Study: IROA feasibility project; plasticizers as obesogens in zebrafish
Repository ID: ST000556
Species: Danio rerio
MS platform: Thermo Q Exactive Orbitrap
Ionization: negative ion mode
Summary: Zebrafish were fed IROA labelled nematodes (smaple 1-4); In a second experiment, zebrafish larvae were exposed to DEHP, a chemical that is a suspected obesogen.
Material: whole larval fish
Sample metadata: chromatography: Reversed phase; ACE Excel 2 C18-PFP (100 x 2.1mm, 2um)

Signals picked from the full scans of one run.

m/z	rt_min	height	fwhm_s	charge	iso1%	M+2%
208.947	4.98	2.5e4	3	-	-	-
89.075	5.00	1.3e5	1	-	-	-
340.938	5.00	2.7e4	2	-	-	-
88.899	5.00	1.4e5	2	-	-	-
88.965	5.01	1.6e5	13	-	-	-
268.953	5.01	2.7e4	9	-	-	-
100.988	5.01	6.5e4	2	-	-	-
221.941	5.03	2.6e4	9	-	-	-
144.975	5.04	2.4e4	8	-	-	-
100.988	5.04	7.0e4	1	-	-	-
134.994	5.04	1.2e5	280	-	-	-
418.904	5.05	1.0e5	250	1	14	-
170.020	5.05	3.1e4	4	-	-	-
222.936	5.05	2.7e4	2	-	-	-
89.075	5.08	1.6e5	1	-	-	-
88.901	5.08	1.4e5	1	-	-	-
246.970	5.08	2.5e4	10	-	-	-
100.988	5.09	6.8e4	3	-	-	-
88.966	5.09	1.5e5	8	-	-	-
152.978	5.10	3.5e4	4	-	-	-
88.899	5.11	1.3e5	2	-	-	-
170.942	5.11	3.4e4	5	-	-	-
89.074	5.11	1.3e5	2	-	-	-
259.876	5.12	2.7e4	2	-	-	-
240.910	5.12	5.3e4	233	-	-	-
148.025	5.12	2.2e4	4	-	-	-
334.920	5.13	6.4e4	235	-	-	-
166.924	5.14	2.3e4	8	-	-	-
100.988	5.15	6.7e4	5	-	-	-
208.947	5.18	2.4e4	7	-	-	-
72.992	5.19	1.5e5	13	-	-	-
100.985	5.19	2.1e4	4	-	-	-
100.988	5.22	6.8e4	5	-	-	-
72.992	5.25	1.5e5	9	-	-	-
96.960	5.27	7.0e4	250	-	-	-
100.988	5.30	7.2e4	2	-	-	-
231.978	5.30	2.2e4	3	-	-	-
89.076	5.31	6.5e4	1	-	-	-
310.931	5.31	2.6e4	1	-	-	-
88.901	5.31	9.0e4	2	-	-	-
100.988	5.32	7.2e4	1	-	-	-
89.011	5.32	6.9e4	2	-	-	-
144.923	5.32	2.1e4	2	-	-	-
100.988	5.33	6.5e4	1	-	-	-
100.988	5.34	7.3e4	2	-	-	-
88.901	5.35	6.2e4	2	-	-	-
344.083	5.35	2.4e4	3	-	-	-
320.060	5.35	8.1e4	7	1	10	-
382.031	5.36	2.5e4	4	-	-	-
208.048	5.36	2.2e4	4	-	-	-
364.051	5.36	4.6e4	7	-	-	-
111.973	5.36	2.8e4	5	-	-	-
254.089	5.37	5.6e4	6	-	-	-
100.988	5.38	7.4e4	3	-	-	-
298.916	5.38	3.7e4	7	-	-	-
328.907	5.38	2.2e4	6	-	-	-
118.987	5.39	4.4e4	115	-	-	-
88.902	5.40	4.2e4	2	-	-	-
138.965	5.40	4.1e4	36	-	-	-
89.075	5.41	1.1e5	1	-	-	-
340.937	5.41	2.2e4	3	-	-	-
100.988	5.44	7.4e4	1	-	-	-
89.011	5.45	1.2e5	3	-	-	-
88.899	5.45	1.2e5	2	-	-	-
88.901	5.47	5.5e4	3	-	-	-
100.988	5.48	7.4e4	4	-	-	-
328.907	5.48	2.5e4	4	-	-	-
219.893	5.50	2.4e4	3	-	-	-
88.901	5.51	8.9e4	1	-	-	-
100.988	5.51	7.2e4	2	-	-	-
88.965	5.54	1.5e5	11	-	-	-
89.011	5.54	1.1e5	2	-	-	-
93.008	5.55	3.4e4	41	-	-	-
530.879	5.55	2.4e4	6	-	-	-
88.899	5.56	1.5e5	3	-	-	-
88.902	5.57	7.5e4	3	-	-	-
89.077	5.57	6.6e4	2	-	-	-
229.963	5.58	2.3e4	1	-	-	-
246.970	5.58	2.1e4	1	-	-	-
259.009	5.59	4.7e4	5	-	-	-
75.008	5.59	4.2e4	8	-	-	-
178.977	5.59	2.3e4	6	-	-	-
92.007	5.60	6.8e4	31	-	-	-
100.988	5.61	7.3e4	5	-	-	-
100.988	5.62	6.1e4	3	-	-	-
89.075	5.63	9.4e4	2	-	-	-
120.002	5.64	2.3e4	5	-	-	-
88.901	5.64	6.3e4	3	-	-	-
89.077	5.64	5.3e4	2	-	-	-
198.894	5.66	2.4e4	1	-	-	-
88.966	5.68	1.2e5	2	-	-	-
100.988	5.68	6.4e4	2	-	-	-
100.988	5.71	6.2e4	3	-	-	-
88.899	5.72	1.4e5	2	-	-	-
150.962	5.73	2.1e4	4	-	-	-
88.902	5.73	6.2e4	2	-	-	-
100.988	5.75	5.7e4	2	-	-	-
111.973	5.76	2.2e4	2	-	-	-
89.075	5.78	9.6e4	1	-	-	-
100.988	5.78	5.5e4	4	-	-	-
89.075	5.82	1.5e5	1	-	-	-
88.899	5.82	1.2e5	2	-	-	-
88.901	5.83	8.6e4	2	-	-	-
89.010	5.83	1.4e5	12	-	-	-
100.988	5.85	5.0e4	1	-	-	-
88.965	5.85	1.2e5	3	-	-	-
89.076	5.85	1.2e5	2	-	-	-
88.899	5.86	1.0e5	4	-	-	-
89.074	5.86	8.8e4	2	-	-	-
189.999	5.86	2.4e4	27	-	-	-
245.114	5.88	2.3e4	2	-	-	-
100.988	5.89	4.9e4	2	-	-	-
84.990	5.89	1.1e5	98	-	-	-
92.025	5.89	4.9e4	9	-	-	-
80.974	5.90	3.6e4	122	-	-	-
117.056	5.90	4.2e4	5	-	-	-
100.988	5.92	4.1e4	2	-	-	-
89.075	5.93	1.0e5	2	-	-	-
88.901	5.94	6.5e4	3	-	-	-
100.988	5.94	4.7e4	3	-	-	-
149.009	5.94	4.7e4	40	-	-	-
309.108	5.94	2.8e4	3	-	-	-
88.965	5.95	1.2e5	12	-	-	-
310.930	5.96	2.6e4	8	-	-	-
176.961	5.96	2.5e4	10	-	-	-
238.877	5.96	2.3e4	2	-	-	-
231.956	6.00	2.4e4	18	-	-	-
211.981	6.00	3.7e4	42	-	-	-
201.015	6.05	4.2e4	44	-	-	-
164.058	6.05	3.2e4	3	-	-	-
184.970	6.05	2.7e4	6	-	-	-
208.048	6.05	2.6e4	3	-	-	-
89.075	6.06	8.9e4	2	-	-	-
88.899	6.06	7.8e4	2	-	-	-
206.032	6.06	3.9e4	3	-	-	-
131.035	6.06	1.4e5	4	1	5	-
127.999	6.07	4.1e4	26	-	-	-
204.980	6.07	2.1e4	2	-	-	-
88.966	6.08	8.8e4	3	-	-	-
100.988	6.08	4.1e4	5	-	-	-
327.028	6.10	2.3e4	2	-	-	-
557.133	6.10	1.1e5	2	1	31	-
381.067	6.10	5.6e4	2	-	-	-
115.999	6.10	5.4e4	51	-	-	-
368.085	6.10	4.8e4	2	-	-	-
465.020	6.10	3.3e4	2	-	-	-
352.090	6.10	2.9e4	2	-	-	-
447.036	6.10	2.5e4	3	-	-	-
403.074	6.10	2.4e4	2	-	-	-
269.089	6.10	8.8e4	2	1	16	-
403.048	6.10	7.1e4	3	1	19	-
365.051	6.10	6.4e4	2	-	-	-
325.032	6.10	6.2e4	2	-	-	-
158.009	6.10	4.6e4	34	-	-	-
174.004	6.10	2.9e4	34	-	-	-
103.999	6.10	2.2e4	2	-	-	-
397.030	6.11	1.5e5	3	1	14	-
115.015	6.11	3.9e4	71	-	-	-
441.020	6.11	3.5e4	2	-	-	-
311.062	6.11	3.4e4	2	-	-	-
619.104	6.11	2.6e4	1	-	-	-
365.084	6.11	2.6e4	2	-	-	-
89.076	6.11	5.9e4	2	-	-	-
118.015	6.12	1.2e5	87	-	-	-
155.010	6.12	4.1e4	33	-	-	-
298.916	6.12	2.2e4	5	-	-	-
134.009	6.13	2.1e4	4	-	-	-
89.075	6.13	7.6e4	4	-	-	-
146.010	6.13	5.7e4	54	-	-	-
232.974	6.14	2.3e4	9	-	-	-
100.988	6.17	3.5e4	15	-	-	-
92.007	6.17	6.8e4	8	-	-	-
88.966	6.18	9.2e4	5	-	-	-
310.931	6.18	2.3e4	8	-	-	-
160.025	6.18	3.6e4	42	-	-	-
159.066	6.19	1.3e5	3	1	8	-
97.065	6.19	4.2e4	3	-	-	-
101.024	6.19	4.1e4	3	-	-	-
227.054	6.20	3.1e4	3	-	-	-
92.025	6.21	8.8e4	19	-	-	-
112.989	6.21	2.3e4	2	-	-	-
412.041	6.23	2.2e4	2	-	-	-
89.075	6.23	9.1e4	3	-	-	-
89.010	6.23	8.0e4	2	-	-	-
231.956	6.23	2.5e4	2	-	-	-
88.902	6.23	5.0e4	2	-	-	-
318.060	6.23	4.0e4	2	-	-	-
89.024	6.23	3.8e4	39	-	-	-
350.071	6.24	1.1e5	2	1	13	-
92.007	6.24	7.0e4	6	-	-	-
88.965	6.25	8.6e4	9	-	-	-
88.899	6.25	7.8e4	4	-	-	-
112.004	6.25	1.0e5	62	-	-	-
148.025	6.26	1.0e5	58	1	4	-
89.010	6.26	8.6e4	3	-	-	-
98.024	6.26	9.8e4	20	-	-	-
101.007	6.27	3.5e4	46	-	-	-
142.015	6.27	5.3e4	54	-	-	-
132.995	6.27	2.6e4	9	-	-	-
300.049	6.27	1.2e5	3	-	-	-
169.026	6.27	6.4e4	49	-	-	-
169.088	6.27	5.8e4	3	-	-	-
282.069	6.27	2.7e4	3	-	-	-
419.123	6.27	2.2e4	2	-	-	-
294.029	6.28	1.5e5	3	1	15	-
92.025	6.28	1.0e5	4	-	-	-
102.019	6.28	9.1e4	82	-	-	-
276.049	6.28	4.9e4	3	-	-	-
368.036	6.28	2.6e4	4	-	-	-
357.154	6.28	2.5e4	2	-	-	-
313.061	6.28	2.4e4	2	-	-	-
228.051	6.28	2.3e4	2	-	-	-
75.008	6.28	1.2e5	95	-	-	-
138.031	6.28	9.6e4	78	-	-	-
99.019	6.28	8.9e4	24	-	-	-
87.008	6.28	7.9e4	97	-	-	-
97.004	6.28	5.9e4	5	-	-	-
139.015	6.28	5.6e4	67	-	-	-
148.954	6.28	3.1e4	7	-	-	-
147.046	6.28	3.1e4	3	-	-	-
221.941	6.28	2.7e4	5	-	-	-
74.024	6.28	2.2e4	27	-	-	-
133.014	6.29	5.7e4	60	-	-	-
362.017	6.29	3.6e4	3	-	-	-
338.020	6.29	3.3e4	3	-	-	-
306.066	6.29	2.8e4	3	-	-	-
344.038	6.29	2.5e4	3	-	-	-
351.133	6.29	2.5e4	2	-	-	-
310.001	6.29	2.2e4	3	-	-	-
89.024	6.29	3.6e4	3	-	-	-
117.019	6.29	2.8e4	7	-	-	-
185.020	6.29	2.4e4	15	-	-	-
127.999	6.30	3.4e4	3	-	-	-
215.031	6.30	2.6e4	22	-	-	-
223.034	6.30	6.3e4	2	-	-	-
222.029	6.31	4.1e4	4	-	-	-
316.532	6.31	2.2e4	2	-	-	-
180.052	6.31	5.3e4	2	-	-	-
103.014	6.32	6.5e4	98	-	-	-
231.025	6.32	3.3e4	40	-	-	-
157.025	6.32	7.9e4	76	-	-	-
89.075	6.32	6.4e4	2	-	-	-
475.169	6.33	2.6e4	2	-	-	-
127.999	6.34	2.2e4	1	-	-	-
89.024	6.36	3.3e4	1	-	-	-
442.102	6.36	2.6e4	2	-	-	-
89.075	6.36	6.2e4	1	-	-	-
360.141	6.37	1.3e5	2	1	21	-
251.079	6.37	9.7e4	2	1	14	-
99.019	6.37	8.5e4	2	-	-	-
429.125	6.37	3.3e4	2	-	-	-
132.030	6.39	1.0e5	77	1	4	-
109.004	6.39	3.1e4	6	-	-	-
89.010	6.39	7.7e4	10	-	-	-
127.999	6.39	2.6e4	5	-	-	-
88.901	6.39	5.3e4	1	-	-	-
98.024	6.41	1.1e5	12	-	-	-
210.078	6.41	5.9e4	2	1	9	-
442.102	6.41	3.7e4	2	1	15	-
266.089	6.41	3.3e4	2	-	-	-
92.007	6.42	6.5e4	4	-	-	-
88.965	6.43	7.0e4	7	-	-	-
523.110	6.43	4.1e4	2	-	-	-
112.989	6.45	2.6e4	3	-	-	-
127.999	6.46	2.2e4	3	-	-	-
548.102	6.47	2.5e4	2	-	-	-
259.876	6.47	2.2e4	5	-	-	-
136.932	6.47	2.3e4	5	-	-	-
279.045	6.47	3.1e4	2	-	-	-
89.075	6.48	6.1e4	3	-	-	-
88.899	6.48	5.2e4	3	-	-	-
333.128	6.49	4.3e4	2	-	-	-
325.536	6.49	7.3e4	2	2	33	-
92.025	6.50	1.1e5	14	-	-	-
373.100	6.50	4.1e4	2	-	-	-
187.036	6.50	5.8e4	58	-	-	-
88.965	6.51	6.2e4	6	-	-	-
96.009	6.53	5.9e4	25	-	-	-
237.088	6.53	5.2e4	2	-	-	-
183.041	6.53	2.7e4	46	-	-	-
92.025	6.53	1.0e5	1	-	-	-
634.106	6.53	7.6e4	2	1	23	-
92.007	6.53	6.9e4	14	-	-	-
127.999	6.53	2.3e4	7	-	-	-
89.075	6.54	6.3e4	2	-	-	-
88.901	6.54	3.5e4	2	-	-	-
204.124	6.54	2.3e4	2	-	-	-
610.093	6.56	3.5e4	2	-	-	-
146.046	6.56	2.6e4	60	-	-	-
171.041	6.57	7.9e4	67	-	-	-
650.099	6.57	5.4e4	2	1	29	-
351.055	6.57	3.1e4	2	-	-	-
373.063	6.57	2.5e4	2	-	-	-
250.057	6.59	6.7e4	2	-	-	-
89.075	6.59	5.4e4	2	-	-	-
88.899	6.59	4.6e4	1	-	-	-
242.042	6.59	3.0e4	54	-	-	-
251.066	6.59	4.8e4	2	-	-	-
252.074	6.59	4.7e4	2	-	-	-
571.130	6.60	2.6e4	2	-	-	-
92.025	6.60	1.1e5	5	-	-	-
126.019	6.61	5.1e4	76	-	-	-
308.099	6.62	2.8e4	2	-	-	-
89.010	6.62	6.2e4	7	-	-	-
351.133	6.62	4.0e4	2	-	-	-
286.090	6.63	4.1e4	2	-	-	-
226.047	6.63	2.2e4	29	-	-	-
241.082	6.63	1.1e5	2	1	10	-
277.059	6.63	6.2e4	2	-	-	-
198.004	6.63	2.7e4	2	-	-	-
222.063	6.64	2.3e4	2	-	-	-
88.901	6.64	3.1e4	2	-	-	-
199.007	6.65	4.8e4	3	-	-	-
112.015	6.65	2.3e4	54	-	-	-
88.965	6.65	5.8e4	5	-	-	-
88.899	6.66	3.4e4	2	-	-	-
159.041	6.66	2.7e4	64	-	-	-
210.052	6.66	2.5e4	34	-	-	-
112.989	6.66	3.2e4	9	-	-	-
237.033	6.66	5.8e4	3	-	-	-
105.019	6.66	2.5e4	47	-	-	-
92.025	6.67	1.0e5	4	-	-	-
230.114	6.68	1.1e5	2	-	-	-
222.096	6.68	5.1e4	2	-	-	-
153.030	6.69	5.8e4	79	-	-	-
572.115	6.69	3.9e4	2	1	28	-
114.019	6.69	1.4e5	83	-	-	-
144.030	6.69	5.9e4	73	-	-	-
110.025	6.69	5.2e4	80	-	-	-
89.076	6.69	2.3e4	1	-	-	-
199.981	6.70	3.8e4	76	-	-	-
98.024	6.70	1.2e5	52	-	-	-
99.019	6.70	1.0e5	22	-	-	-
92.007	6.70	7.3e4	5	-	-	-
242.114	6.71	1.0e5	2	-	-	-
234.096	6.71	4.9e4	2	-	-	-
144.066	6.74	4.1e4	3	-	-	-
89.024	6.74	4.0e4	77	-	-	-
187.061	6.75	3.8e4	2	-	-	-
365.136	6.75	3.7e4	2	1	12	-
255.048	6.75	2.1e4	2	-	-	-
127.015	6.75	5.5e4	98	-	-	-
88.899	6.75	3.2e4	2	-	-	-
301.151	6.77	2.6e4	2	-	-	-
92.007	6.77	7.0e4	3	-	-	-
97.040	6.77	6.4e4	66	-	-	-
96.009	6.77	6.3e4	50	-	-	-
95.025	6.77	5.4e4	31	-	-	-
242.114	6.78	1.5e5	2	-	-	-
234.096	6.78	6.9e4	2	1	14	-
129.031	6.78	6.8e4	87	-	-	-
88.966	6.79	4.4e4	1	-	-	-
111.020	6.80	1.2e5	102	1	7	-
99.019	6.81	1.0e5	2	-	-	-
74.024	6.81	2.2e4	40	-	-	-
92.025	6.82	1.1e5	8	-	-	-
246.109	6.82	9.4e4	2	-	-	-
86.024	6.82	5.9e4	74	-	-	-
238.091	6.82	2.3e4	2	-	-	-
187.108	6.83	5.0e4	2	-	-	-
175.062	6.83	2.3e4	4	-	-	-
89.011	6.85	3.6e4	3	-	-	-
88.901	6.85	3.9e4	2	-	-	-
135.020	6.85	2.6e4	47	-	-	-
88.966	6.87	4.6e4	3	-	-	-
236.043	6.87	2.9e4	2	-	-	-
238.058	6.87	2.2e4	2	-	-	-
182.057	6.88	3.8e4	65	-	-	-
137.036	6.88	9.5e4	89	-	-	-
143.046	6.88	4.9e4	85	-	-	-
89.075	6.88	4.3e4	1	-	-	-
82.029	6.88	2.9e4	35	-	-	-
88.899	6.89	3.9e4	1	-	-	-
100.040	6.89	3.2e4	59	-	-	-
222.096	6.89	5.4e4	2	1	17	-
230.114	6.89	1.1e5	2	-	-	-
92.007	6.90	6.9e4	4	-	-	-
127.040	6.91	4.1e4	3	-	-	-
185.057	6.91	2.1e4	28	-	-	-
237.033	6.92	1.1e5	2	1	13	8
92.025	6.92	1.1e5	2	-	-	-
99.019	6.92	1.0e5	10	-	-	-
88.965	6.92	4.0e4	4	-	-	-
89.011	6.92	2.2e4	3	-	-	-
89.075	6.93	3.8e4	4	-	-	-
88.899	6.93	3.4e4	3	-	-	-
235.071	6.93	9.0e4	2	-	-	-
302.050	6.94	4.2e4	2	1	28	-
92.025	6.94	1.0e5	2	-	-	-
92.007	6.94	7.1e4	4	-	-	-
304.067	6.95	1.3e5	2	1	23	-
248.960	6.95	5.5e4	55	-	-	-
168.041	6.95	3.8e4	72	-	-	-
366.036	6.95	2.5e4	1	-	-	-
372.053	6.95	2.2e4	1	-	-	-
152.978	6.96	4.3e4	100	-	-	-
293.115	6.96	1.3e5	2	1	17	-
95.025	6.96	4.5e4	2	-	-	-
92.025	6.97	8.9e4	4	-	-	-
131.046	6.97	2.2e4	45	-	-	-
